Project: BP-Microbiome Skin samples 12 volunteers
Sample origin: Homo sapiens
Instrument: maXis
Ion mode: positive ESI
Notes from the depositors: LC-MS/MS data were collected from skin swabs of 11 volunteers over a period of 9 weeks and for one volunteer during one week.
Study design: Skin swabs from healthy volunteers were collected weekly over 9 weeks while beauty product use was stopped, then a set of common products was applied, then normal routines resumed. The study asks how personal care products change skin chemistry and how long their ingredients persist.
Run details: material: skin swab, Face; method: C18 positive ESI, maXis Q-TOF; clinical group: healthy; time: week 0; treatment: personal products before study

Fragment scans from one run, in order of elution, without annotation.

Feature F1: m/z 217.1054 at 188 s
[
m/z: 111.047 Int.: 28
m/z: 152.095 Int.: 29
m/z: 173.079 Int.: 28
m/z: 183.099 Int.: 4
m/z: 188.152 Int.: 8
m/z: 189.086 Int.: 13
m/z: 194.948 Int.: 13
m/z: 201.105 Int.: 25
m/z: 210.951 Int.: 16
m/z: 217.109 Int.: 100
]

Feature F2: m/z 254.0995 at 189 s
[
m/z: 120.083 Int.: 19
m/z: 121.063 Int.: 43
m/z: 126.106 Int.: 43
m/z: 128.058 Int.: 39
m/z: 133.087 Int.: 66
m/z: 141.102 Int.: 50
m/z: 152.986 Int.: 43
m/z: 154.970 Int.: 37
m/z: 160.001 Int.: 55
m/z: 172.099 Int.: 100
m/z: 174.810 Int.: 50
m/z: 194.050 Int.: 35
m/z: 233.769 Int.: 19
m/z: 234.995 Int.: 33
]

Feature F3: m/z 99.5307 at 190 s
[
m/z: 90.526 Int.: 42
m/z: 97.026 Int.: 98
m/z: 99.530 Int.: 100
]

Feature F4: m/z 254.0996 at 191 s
[
m/z: 87.046 Int.: 84
m/z: 97.992 Int.: 57
m/z: 112.120 Int.: 76
m/z: 155.103 Int.: 58
m/z: 161.057 Int.: 52
m/z: 172.096 Int.: 100
m/z: 175.036 Int.: 43
m/z: 175.120 Int.: 58
m/z: 184.949 Int.: 59
m/z: 195.120 Int.: 44
m/z: 196.157 Int.: 56
m/z: 201.037 Int.: 56
m/z: 213.918 Int.: 48
m/z: 215.007 Int.: 43
]

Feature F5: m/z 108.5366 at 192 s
[
m/z: 87.005 Int.: 83
m/z: 88.020 Int.: 73
m/z: 95.008 Int.: 100
m/z: 97.026 Int.: 95
m/z: 98.013 Int.: 98
m/z: 98.852 Int.: 18
]

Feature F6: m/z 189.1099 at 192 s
[
m/z: 97.106 Int.: 63
m/z: 99.079 Int.: 60
m/z: 130.086 Int.: 78
m/z: 130.109 Int.: 86
m/z: 144.096 Int.: 57
m/z: 167.042 Int.: 23
m/z: 171.100 Int.: 100
m/z: 172.944 Int.: 65
m/z: 179.065 Int.: 77
m/z: 179.120 Int.: 84
m/z: 183.117 Int.: 49
m/z: 189.114 Int.: 63
]

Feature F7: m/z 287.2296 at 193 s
[
m/z: 90.059 Int.: 10
m/z: 105.868 Int.: 12
m/z: 107.051 Int.: 10
m/z: 120.011 Int.: 13
m/z: 128.116 Int.: 9
m/z: 184.169 Int.: 100
m/z: 185.178 Int.: 18
m/z: 195.059 Int.: 11
m/z: 215.030 Int.: 17
m/z: 223.000 Int.: 11
m/z: 235.032 Int.: 10
m/z: 242.205 Int.: 11
m/z: 265.096 Int.: 10
m/z: 268.997 Int.: 16
]

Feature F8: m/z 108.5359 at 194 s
[
m/z: 87.003 Int.: 90
m/z: 87.016 Int.: 100
m/z: 96.007 Int.: 51
m/z: 98.013 Int.: 82
m/z: 100.868 Int.: 19
]

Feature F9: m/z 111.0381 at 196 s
[
m/z: 79.020 Int.: 63
m/z: 82.020 Int.: 56
m/z: 87.003 Int.: 75
m/z: 88.024 Int.: 100
m/z: 92.025 Int.: 43
m/z: 94.944 Int.: 27
m/z: 95.025 Int.: 35
m/z: 96.928 Int.: 49
m/z: 97.030 Int.: 58
m/z: 99.016 Int.: 53
m/z: 100.035 Int.: 69
m/z: 108.014 Int.: 54
]

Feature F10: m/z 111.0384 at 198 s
[
m/z: 79.018 Int.: 55
m/z: 84.091 Int.: 36
m/z: 87.003 Int.: 43
m/z: 88.022 Int.: 57
m/z: 96.013 Int.: 52
m/z: 97.026 Int.: 100
m/z: 99.018 Int.: 61
m/z: 100.033 Int.: 41
m/z: 109.043 Int.: 31
]

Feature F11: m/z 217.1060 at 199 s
[
m/z: 82.074 Int.: 24
m/z: 111.043 Int.: 23
m/z: 111.081 Int.: 21
m/z: 124.848 Int.: 23
m/z: 129.055 Int.: 27
m/z: 152.070 Int.: 16
m/z: 154.989 Int.: 16
m/z: 158.083 Int.: 17
m/z: 173.083 Int.: 16
m/z: 186.094 Int.: 30
m/z: 191.013 Int.: 22
m/z: 200.100 Int.: 19
m/z: 201.113 Int.: 19
m/z: 217.106 Int.: 100
]

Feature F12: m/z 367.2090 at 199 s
[
m/z: 101.064 Int.: 50
m/z: 121.065 Int.: 53
m/z: 173.080 Int.: 47
m/z: 174.997 Int.: 57
m/z: 184.074 Int.: 52
m/z: 196.076 Int.: 47
m/z: 206.091 Int.: 54
m/z: 217.111 Int.: 48
m/z: 289.034 Int.: 52
m/z: 297.143 Int.: 55
m/z: 322.014 Int.: 54
m/z: 324.992 Int.: 48
m/z: 350.194 Int.: 53
m/z: 367.205 Int.: 100
]

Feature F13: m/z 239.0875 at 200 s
[
m/z: 83.084 Int.: 27
m/z: 109.060 Int.: 22
m/z: 111.114 Int.: 26
m/z: 133.085 Int.: 26
m/z: 137.126 Int.: 24
m/z: 139.112 Int.: 21
m/z: 175.141 Int.: 32
m/z: 178.071 Int.: 32
m/z: 185.095 Int.: 28
m/z: 196.018 Int.: 37
m/z: 215.039 Int.: 32
m/z: 221.030 Int.: 27
m/z: 223.166 Int.: 31
m/z: 239.088 Int.: 100
]

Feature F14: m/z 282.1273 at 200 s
[
m/z: 87.042 Int.: 47
m/z: 129.072 Int.: 68
m/z: 137.058 Int.: 45
m/z: 157.100 Int.: 46
m/z: 186.117 Int.: 45
m/z: 187.169 Int.: 47
m/z: 207.054 Int.: 51
m/z: 221.110 Int.: 40
m/z: 229.033 Int.: 53
m/z: 231.934 Int.: 41
m/z: 235.178 Int.: 60
m/z: 246.996 Int.: 45
m/z: 247.124 Int.: 45
m/z: 282.129 Int.: 100
]

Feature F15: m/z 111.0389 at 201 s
[
m/z: 79.029 Int.: 52
m/z: 85.007 Int.: 29
m/z: 87.003 Int.: 67
m/z: 88.025 Int.: 95
m/z: 90.007 Int.: 40
m/z: 93.974 Int.: 24
m/z: 96.007 Int.: 40
m/z: 97.010 Int.: 29
m/z: 97.026 Int.: 100
m/z: 99.014 Int.: 47
m/z: 100.031 Int.: 39
m/z: 111.037 Int.: 48
]

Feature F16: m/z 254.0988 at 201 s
[
m/z: 82.941 Int.: 50
m/z: 97.065 Int.: 52
m/z: 117.997 Int.: 43
m/z: 145.057 Int.: 48
m/z: 151.141 Int.: 61
m/z: 172.095 Int.: 100
m/z: 177.099 Int.: 46
m/z: 195.037 Int.: 55
m/z: 201.051 Int.: 47
m/z: 210.181 Int.: 51
m/z: 219.204 Int.: 59
m/z: 234.956 Int.: 45
m/z: 237.238 Int.: 56
m/z: 239.158 Int.: 55
]

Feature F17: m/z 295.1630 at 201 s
[
m/z: 85.023 Int.: 28
m/z: 97.063 Int.: 28
m/z: 123.079 Int.: 48
m/z: 132.963 Int.: 26
m/z: 165.088 Int.: 29
m/z: 181.057 Int.: 37
m/z: 188.030 Int.: 35
m/z: 218.052 Int.: 33
m/z: 259.146 Int.: 32
m/z: 260.151 Int.: 26
m/z: 277.147 Int.: 52
m/z: 279.151 Int.: 27
m/z: 293.223 Int.: 39
m/z: 295.161 Int.: 100
]

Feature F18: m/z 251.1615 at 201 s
[
m/z: 81.069 Int.: 22
m/z: 115.076 Int.: 24
m/z: 117.089 Int.: 20
m/z: 133.969 Int.: 31
m/z: 135.115 Int.: 24
m/z: 136.013 Int.: 32
m/z: 151.941 Int.: 26
m/z: 189.163 Int.: 22
m/z: 191.040 Int.: 20
m/z: 194.088 Int.: 26
m/z: 200.091 Int.: 27
m/z: 233.116 Int.: 22
m/z: 242.091 Int.: 31
m/z: 251.161 Int.: 100
]

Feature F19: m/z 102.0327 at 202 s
[
m/z: 79.015 Int.: 85
m/z: 84.960 Int.: 36
m/z: 88.023 Int.: 100
m/z: 97.028 Int.: 12
]

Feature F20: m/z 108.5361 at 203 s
[
m/z: 79.015 Int.: 20
m/z: 86.503 Int.: 25
m/z: 89.506 Int.: 24
m/z: 96.010 Int.: 41
m/z: 98.511 Int.: 100
m/z: 98.534 Int.: 8
m/z: 98.593 Int.: 30
m/z: 99.551 Int.: 6
m/z: 104.055 Int.: 8
]

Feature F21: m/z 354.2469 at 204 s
[
m/z: 103.088 Int.: 29
m/z: 147.100 Int.: 46
m/z: 165.088 Int.: 27
m/z: 175.081 Int.: 32
m/z: 190.085 Int.: 31
m/z: 197.088 Int.: 29
m/z: 249.028 Int.: 26
m/z: 295.149 Int.: 25
m/z: 304.945 Int.: 32
m/z: 309.052 Int.: 25
m/z: 331.215 Int.: 31
m/z: 336.190 Int.: 28
m/z: 352.213 Int.: 25
m/z: 354.245 Int.: 100
]

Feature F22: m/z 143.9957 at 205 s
[
m/z: 74.970 Int.: 55
m/z: 85.064 Int.: 60
m/z: 88.956 Int.: 59
m/z: 92.867 Int.: 41
m/z: 103.952 Int.: 32
m/z: 121.965 Int.: 100
m/z: 125.023 Int.: 49
m/z: 125.092 Int.: 44
m/z: 134.045 Int.: 54
]

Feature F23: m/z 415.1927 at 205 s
[
m/z: 137.109 Int.: 29
m/z: 181.046 Int.: 34
m/z: 219.054 Int.: 28
m/z: 219.858 Int.: 35
m/z: 241.114 Int.: 38
m/z: 248.178 Int.: 39
m/z: 362.063 Int.: 33
m/z: 364.139 Int.: 31
m/z: 371.087 Int.: 36
m/z: 379.238 Int.: 33
m/z: 383.236 Int.: 45
m/z: 394.696 Int.: 29
m/z: 411.268 Int.: 29
m/z: 415.194 Int.: 100
]

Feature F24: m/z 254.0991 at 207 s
[
m/z: 107.968 Int.: 18
m/z: 130.086 Int.: 25
m/z: 155.983 Int.: 21
m/z: 172.096 Int.: 100
m/z: 195.098 Int.: 19
m/z: 199.147 Int.: 30
m/z: 210.060 Int.: 19
m/z: 212.090 Int.: 41
m/z: 214.913 Int.: 26
m/z: 219.133 Int.: 33
m/z: 235.096 Int.: 18
m/z: 235.974 Int.: 20
m/z: 239.145 Int.: 31
m/z: 254.096 Int.: 55
]

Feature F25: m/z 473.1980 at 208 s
[
m/z: 127.074 Int.: 21
m/z: 171.092 Int.: 19
m/z: 181.054 Int.: 24
m/z: 225.115 Int.: 28
m/z: 251.150 Int.: 25
m/z: 254.139 Int.: 29
m/z: 325.093 Int.: 19
m/z: 373.235 Int.: 24
m/z: 391.153 Int.: 21
m/z: 419.216 Int.: 27
m/z: 423.721 Int.: 23
m/z: 470.782 Int.: 23
m/z: 471.542 Int.: 20
m/z: 473.195 Int.: 100
]

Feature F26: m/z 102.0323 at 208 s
[
m/z: 79.016 Int.: 70
m/z: 88.022 Int.: 100
m/z: 97.030 Int.: 53
]

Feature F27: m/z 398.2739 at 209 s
[
m/z: 89.058 Int.: 40
m/z: 103.073 Int.: 58
m/z: 129.088 Int.: 40
m/z: 133.082 Int.: 38
m/z: 141.074 Int.: 34
m/z: 199.117 Int.: 39
m/z: 202.989 Int.: 37
m/z: 209.113 Int.: 37
m/z: 233.003 Int.: 33
m/z: 249.109 Int.: 41
m/z: 268.033 Int.: 34
m/z: 297.102 Int.: 33
m/z: 331.207 Int.: 35
m/z: 398.274 Int.: 100
]

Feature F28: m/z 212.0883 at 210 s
[
m/z: 95.051 Int.: 66
m/z: 110.986 Int.: 46
m/z: 115.025 Int.: 30
m/z: 133.091 Int.: 66
m/z: 146.030 Int.: 76
m/z: 151.094 Int.: 63
m/z: 153.085 Int.: 70
m/z: 154.095 Int.: 72
m/z: 155.103 Int.: 100
m/z: 170.090 Int.: 46
m/z: 190.982 Int.: 85
m/z: 195.116 Int.: 91
m/z: 195.137 Int.: 85
m/z: 196.107 Int.: 76
]

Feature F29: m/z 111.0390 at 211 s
[
m/z: 79.023 Int.: 73
m/z: 87.003 Int.: 55
m/z: 88.024 Int.: 100
m/z: 90.008 Int.: 54
m/z: 91.028 Int.: 48
m/z: 96.977 Int.: 17
m/z: 97.029 Int.: 84
m/z: 99.013 Int.: 54
m/z: 102.027 Int.: 31
]

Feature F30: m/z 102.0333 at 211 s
[
m/z: 79.017 Int.: 68
m/z: 88.002 Int.: 32
m/z: 88.023 Int.: 96
m/z: 89.020 Int.: 36
m/z: 97.030 Int.: 100
m/z: 100.029 Int.: 37
]

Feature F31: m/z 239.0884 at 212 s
[
m/z: 79.910 Int.: 47
m/z: 138.964 Int.: 56
m/z: 192.135 Int.: 39
m/z: 195.120 Int.: 31
m/z: 208.100 Int.: 40
m/z: 221.186 Int.: 31
m/z: 227.100 Int.: 64
m/z: 239.086 Int.: 100
]

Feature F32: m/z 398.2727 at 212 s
[
m/z: 101.094 Int.: 54
m/z: 103.073 Int.: 100
m/z: 111.083 Int.: 53
m/z: 121.105 Int.: 65
m/z: 133.082 Int.: 50
m/z: 136.078 Int.: 53
m/z: 147.100 Int.: 66
m/z: 224.046 Int.: 63
m/z: 235.094 Int.: 51
m/z: 319.181 Int.: 53
m/z: 323.232 Int.: 54
m/z: 345.194 Int.: 66
m/z: 365.191 Int.: 54
m/z: 371.869 Int.: 69
]

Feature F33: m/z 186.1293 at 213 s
[
m/z: 98.037 Int.: 80
m/z: 135.080 Int.: 51
m/z: 143.993 Int.: 60
m/z: 145.102 Int.: 67
m/z: 161.097 Int.: 51
m/z: 163.111 Int.: 100
m/z: 164.019 Int.: 64
m/z: 164.119 Int.: 74
m/z: 169.125 Int.: 61
m/z: 170.085 Int.: 48
m/z: 176.063 Int.: 63
m/z: 181.128 Int.: 46
m/z: 182.126 Int.: 56
m/z: 186.130 Int.: 68
]

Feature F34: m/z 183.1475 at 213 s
[
m/z: 97.968 Int.: 55
m/z: 113.961 Int.: 31
m/z: 118.959 Int.: 31
m/z: 124.034 Int.: 28
m/z: 137.102 Int.: 35
m/z: 141.959 Int.: 84
m/z: 143.983 Int.: 35
m/z: 156.134 Int.: 49
m/z: 157.141 Int.: 34
m/z: 159.969 Int.: 32
m/z: 161.011 Int.: 40
m/z: 163.071 Int.: 34
m/z: 165.088 Int.: 33
m/z: 183.147 Int.: 100
]

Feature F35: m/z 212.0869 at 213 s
[
m/z: 105.033 Int.: 41
m/z: 130.087 Int.: 48
m/z: 151.109 Int.: 32
m/z: 153.092 Int.: 46
m/z: 154.965 Int.: 46
m/z: 155.106 Int.: 31
m/z: 176.932 Int.: 46
m/z: 177.984 Int.: 58
m/z: 179.038 Int.: 35
m/z: 192.963 Int.: 25
m/z: 194.039 Int.: 11
m/z: 194.990 Int.: 44
m/z: 195.128 Int.: 100
m/z: 200.088 Int.: 75
]

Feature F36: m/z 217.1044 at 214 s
[
m/z: 101.058 Int.: 34
m/z: 107.086 Int.: 39
m/z: 121.096 Int.: 27
m/z: 135.092 Int.: 43
m/z: 151.938 Int.: 27
m/z: 155.071 Int.: 54
m/z: 157.103 Int.: 47
m/z: 166.003 Int.: 37
m/z: 173.082 Int.: 27
m/z: 198.116 Int.: 25
m/z: 198.957 Int.: 41
m/z: 201.139 Int.: 43
m/z: 217.107 Int.: 100
]

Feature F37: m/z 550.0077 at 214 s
[
m/z: 133.971 Int.: 40
m/z: 174.064 Int.: 35
m/z: 177.054 Int.: 34
m/z: 194.992 Int.: 35
m/z: 223.089 Int.: 40
m/z: 325.972 Int.: 42
m/z: 328.006 Int.: 38
m/z: 337.945 Int.: 42
m/z: 341.139 Int.: 35
m/z: 416.250 Int.: 34
m/z: 464.104 Int.: 34
m/z: 518.170 Int.: 51
m/z: 519.010 Int.: 45
m/z: 527.009 Int.: 100
]

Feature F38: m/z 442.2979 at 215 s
[
m/z: 103.078 Int.: 18
m/z: 129.092 Int.: 13
m/z: 133.085 Int.: 14
m/z: 133.110 Int.: 9
m/z: 149.107 Int.: 9
m/z: 167.106 Int.: 8
m/z: 173.118 Int.: 8
m/z: 211.130 Int.: 8
m/z: 254.107 Int.: 12
m/z: 269.043 Int.: 9
m/z: 327.186 Int.: 8
m/z: 425.287 Int.: 9
m/z: 435.758 Int.: 9
m/z: 442.300 Int.: 100
]

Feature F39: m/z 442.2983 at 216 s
[
m/z: 85.067 Int.: 27
m/z: 87.044 Int.: 26
m/z: 147.102 Int.: 26
m/z: 157.088 Int.: 22
m/z: 161.062 Int.: 25
m/z: 174.130 Int.: 27
m/z: 186.137 Int.: 25
m/z: 193.106 Int.: 24
m/z: 241.074 Int.: 23
m/z: 254.101 Int.: 22
m/z: 297.154 Int.: 25
m/z: 383.116 Int.: 26
m/z: 425.265 Int.: 30
m/z: 442.300 Int.: 100
]

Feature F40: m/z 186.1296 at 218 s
[
m/z: 83.088 Int.: 36
m/z: 97.966 Int.: 45
m/z: 102.094 Int.: 55
m/z: 102.969 Int.: 44
m/z: 125.985 Int.: 43
m/z: 131.997 Int.: 42
m/z: 142.063 Int.: 40
m/z: 143.995 Int.: 32
m/z: 145.128 Int.: 30
m/z: 161.915 Int.: 45
m/z: 163.113 Int.: 100
m/z: 164.116 Int.: 48
m/z: 181.121 Int.: 36
m/z: 181.126 Int.: 35
]

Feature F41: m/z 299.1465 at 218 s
[
m/z: 112.095 Int.: 51
m/z: 155.069 Int.: 35
m/z: 163.155 Int.: 44
m/z: 167.148 Int.: 33
m/z: 172.095 Int.: 33
m/z: 209.081 Int.: 45
m/z: 235.136 Int.: 43
m/z: 258.247 Int.: 34
m/z: 273.029 Int.: 42
m/z: 281.139 Int.: 36
m/z: 283.190 Int.: 36
m/z: 290.174 Int.: 41
m/z: 297.178 Int.: 52
m/z: 299.146 Int.: 100
]

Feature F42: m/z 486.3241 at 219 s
[
m/z: 103.073 Int.: 14
m/z: 140.067 Int.: 16
m/z: 147.106 Int.: 14
m/z: 191.147 Int.: 17
m/z: 220.103 Int.: 16
m/z: 221.136 Int.: 16
m/z: 296.691 Int.: 16
m/z: 414.253 Int.: 14
m/z: 429.280 Int.: 14
m/z: 439.185 Int.: 14
m/z: 467.253 Int.: 21
m/z: 471.206 Int.: 21
m/z: 483.322 Int.: 14
m/z: 486.324 Int.: 100
]

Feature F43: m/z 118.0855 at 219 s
[
m/z: 118.086 Int.: 100
]

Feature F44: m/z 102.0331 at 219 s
[
m/z: 79.018 Int.: 33
m/z: 88.022 Int.: 100
m/z: 97.028 Int.: 83
m/z: 102.033 Int.: 26
]

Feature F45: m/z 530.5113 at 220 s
[
m/z: 96.871 Int.: 60
m/z: 144.913 Int.: 60
m/z: 145.085 Int.: 59
m/z: 171.059 Int.: 55
m/z: 181.049 Int.: 55
m/z: 264.022 Int.: 65
m/z: 324.061 Int.: 57
m/z: 333.095 Int.: 51
m/z: 342.271 Int.: 60
m/z: 364.063 Int.: 52
m/z: 371.199 Int.: 57
m/z: 374.430 Int.: 54
m/z: 517.989 Int.: 55
m/z: 519.007 Int.: 100
]

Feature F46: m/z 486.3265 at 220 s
[
m/z: 89.061 Int.: 9
m/z: 103.075 Int.: 17
m/z: 137.130 Int.: 10
m/z: 140.072 Int.: 10
m/z: 163.107 Int.: 10
m/z: 177.111 Int.: 9
m/z: 193.093 Int.: 13
m/z: 329.062 Int.: 9
m/z: 336.059 Int.: 10
m/z: 374.654 Int.: 9
m/z: 429.651 Int.: 9
m/z: 469.294 Int.: 12
m/z: 482.728 Int.: 9
m/z: 486.326 Int.: 100
]

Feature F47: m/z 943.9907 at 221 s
[
m/z: 107.966 Int.: 32
m/z: 125.103 Int.: 48
m/z: 184.093 Int.: 33
m/z: 305.998 Int.: 31
m/z: 396.943 Int.: 25
m/z: 489.033 Int.: 28
m/z: 507.496 Int.: 28
m/z: 676.199 Int.: 26
m/z: 772.664 Int.: 26
m/z: 779.320 Int.: 32
m/z: 818.338 Int.: 26
m/z: 834.585 Int.: 26
m/z: 941.000 Int.: 30
m/z: 943.999 Int.: 100
]

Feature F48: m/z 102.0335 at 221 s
[
m/z: 79.015 Int.: 14
m/z: 87.875 Int.: 44
m/z: 88.022 Int.: 100
m/z: 97.028 Int.: 58
]

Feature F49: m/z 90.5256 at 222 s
[
m/z: 78.782 Int.: 22
m/z: 88.020 Int.: 100
m/z: 88.521 Int.: 46
]

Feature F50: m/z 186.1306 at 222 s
[
m/z: 83.088 Int.: 28
m/z: 94.034 Int.: 19
m/z: 107.051 Int.: 20
m/z: 109.054 Int.: 18
m/z: 127.095 Int.: 45
m/z: 132.963 Int.: 20
m/z: 162.037 Int.: 24
m/z: 163.114 Int.: 100
m/z: 165.042 Int.: 26
m/z: 169.131 Int.: 22
m/z: 176.024 Int.: 19
m/z: 176.066 Int.: 22
m/z: 181.127 Int.: 23
m/z: 186.131 Int.: 32
]

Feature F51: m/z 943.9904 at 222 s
[
m/z: 258.087 Int.: 34
m/z: 271.095 Int.: 30
m/z: 336.912 Int.: 43
m/z: 336.963 Int.: 38
m/z: 375.165 Int.: 30
m/z: 441.128 Int.: 33
m/z: 450.235 Int.: 38
m/z: 463.248 Int.: 30
m/z: 526.872 Int.: 32
m/z: 564.230 Int.: 38
m/z: 565.165 Int.: 35
m/z: 816.746 Int.: 36
m/z: 842.021 Int.: 30
m/z: 943.989 Int.: 100
]

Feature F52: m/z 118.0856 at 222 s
[
m/z: 118.085 Int.: 100
m/z: 118.120 Int.: 29
m/z: 118.282 Int.: 6
]

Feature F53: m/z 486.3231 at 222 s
[
m/z: 103.073 Int.: 50
m/z: 109.103 Int.: 42
m/z: 133.078 Int.: 41
m/z: 168.077 Int.: 44
m/z: 205.091 Int.: 42
m/z: 317.085 Int.: 42
m/z: 325.172 Int.: 47
m/z: 350.894 Int.: 48
m/z: 385.263 Int.: 47
m/z: 407.158 Int.: 40
m/z: 429.284 Int.: 47
m/z: 469.300 Int.: 77
m/z: 480.202 Int.: 45
m/z: 486.330 Int.: 100
]

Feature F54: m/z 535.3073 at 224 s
[
m/z: 121.896 Int.: 25
m/z: 133.089 Int.: 28
m/z: 184.173 Int.: 21
m/z: 218.919 Int.: 23
m/z: 305.081 Int.: 23
m/z: 329.094 Int.: 24
m/z: 381.247 Int.: 26
m/z: 414.892 Int.: 20
m/z: 421.176 Int.: 21
m/z: 475.214 Int.: 20
m/z: 493.257 Int.: 20
m/z: 532.508 Int.: 19
m/z: 533.380 Int.: 19
m/z: 535.309 Int.: 100
]

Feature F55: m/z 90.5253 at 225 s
[
m/z: 79.016 Int.: 100
m/z: 88.021 Int.: 74
]

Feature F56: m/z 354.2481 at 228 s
[
m/z: 83.042 Int.: 29
m/z: 103.080 Int.: 46
m/z: 129.092 Int.: 23
m/z: 147.101 Int.: 44
m/z: 170.077 Int.: 20
m/z: 191.120 Int.: 26
m/z: 191.169 Int.: 27
m/z: 210.091 Int.: 27
m/z: 225.127 Int.: 22
m/z: 239.124 Int.: 19
m/z: 240.984 Int.: 19
m/z: 331.211 Int.: 24
m/z: 352.216 Int.: 25
m/z: 354.247 Int.: 100
]

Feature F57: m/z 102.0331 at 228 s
[
m/z: 79.018 Int.: 60
m/z: 88.023 Int.: 64
m/z: 97.028 Int.: 100
]

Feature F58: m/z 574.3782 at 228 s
[
m/z: 125.097 Int.: 29
m/z: 129.090 Int.: 27
m/z: 133.088 Int.: 25
m/z: 155.093 Int.: 28
m/z: 173.140 Int.: 37
m/z: 336.036 Int.: 33
m/z: 349.149 Int.: 28
m/z: 403.129 Int.: 26
m/z: 419.155 Int.: 41
m/z: 480.006 Int.: 28
m/z: 528.748 Int.: 25
m/z: 530.322 Int.: 24
m/z: 533.504 Int.: 27
m/z: 574.380 Int.: 100
]

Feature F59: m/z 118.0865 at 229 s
[
m/z: 113.002 Int.: 16
m/z: 115.163 Int.: 17
m/z: 118.088 Int.: 100
]

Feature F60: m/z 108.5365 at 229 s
[
m/z: 87.003 Int.: 37
m/z: 90.901 Int.: 18
m/z: 92.557 Int.: 20
m/z: 97.515 Int.: 16
m/z: 98.511 Int.: 100
m/z: 98.737 Int.: 8
m/z: 100.182 Int.: 9
m/z: 100.990 Int.: 16
m/z: 108.533 Int.: 20
]
